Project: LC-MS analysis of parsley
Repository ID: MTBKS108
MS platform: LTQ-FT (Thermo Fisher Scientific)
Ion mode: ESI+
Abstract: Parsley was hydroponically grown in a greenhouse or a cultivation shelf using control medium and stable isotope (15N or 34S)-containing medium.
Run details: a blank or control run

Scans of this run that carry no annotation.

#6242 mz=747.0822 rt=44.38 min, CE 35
strong (>30%): 701.2498 702.6118 708.8007 710.0132 729.0199 745.1313
medium (5-30%): 373.0729 503.0069 620.6766 622.7968 649.8583 688.6817 690.1503

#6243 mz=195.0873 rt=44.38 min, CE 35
strong (>30%): 137.9921
medium (5-30%): 88.9967 151.1494 177.0551
weak (<5%): 132.9436 135.0722 153.9979

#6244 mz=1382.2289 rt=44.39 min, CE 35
strong (>30%): 1319.4708

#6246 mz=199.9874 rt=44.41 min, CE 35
strong (>30%): 158.8871

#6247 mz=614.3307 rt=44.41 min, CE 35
strong (>30%): 191.1187 485.2343 516.5356 555.4503 567.9060 570.5638 572.8034 590.5474 592.8077 594.5938 595.4888 596.9289 597.9707 605.7972 609.3016
medium (5-30%): 487.1508 520.7396 557.7993 568.8950 578.1027 589.1437 596.2023

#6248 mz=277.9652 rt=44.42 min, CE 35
strong (>30%): 235.1565 236.8568
medium (5-30%): 221.1929 241.3036 259.2409 260.1730
weak (<5%): 121.9079 151.0050 175.1304 222.2619 231.0959 249.1787 250.1409 257.3038

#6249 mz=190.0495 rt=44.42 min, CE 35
strong (>30%): 148.9302
medium (5-30%): 145.0279 169.1246 172.0675
weak (<5%): 134.0604 162.1444

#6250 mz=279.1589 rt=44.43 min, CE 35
strong (>30%): 204.8973
medium (5-30%): 148.9274 167.0015 237.9489 261.1632
weak (<5%): 207.2552 237.1331 242.9684

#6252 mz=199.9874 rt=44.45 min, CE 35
strong (>30%): 158.8893

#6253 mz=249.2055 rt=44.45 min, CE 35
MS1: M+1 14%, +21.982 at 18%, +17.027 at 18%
strong (>30%): 114.9507 173.0236
medium (5-30%): 117.0217 174.9464 231.0475
weak (<5%): 100.9415 191.1476 193.0929 203.0524 208.0284 220.9686

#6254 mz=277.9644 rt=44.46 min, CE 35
strong (>30%): 235.2529 236.9862
medium (5-30%): 231.1562 236.2494 259.1578 260.1757
weak (<5%): 93.0358 179.1787 219.1843 221.9479 233.0390 242.1122

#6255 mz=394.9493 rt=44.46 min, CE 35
strong (>30%): 338.9954 353.7401 377.2242
medium (5-30%): 135.1294 155.0957 239.0123 255.3037 264.7115 268.2154 275.1578 280.0696 293.1103 307.1441 326.8478 336.1825 350.9921 352.7323 358.2035 359.3855 362.3847 367.8496 369.1420 372.2980 378.0458
weak (<5%): 151.1750 311.1990 337.3205
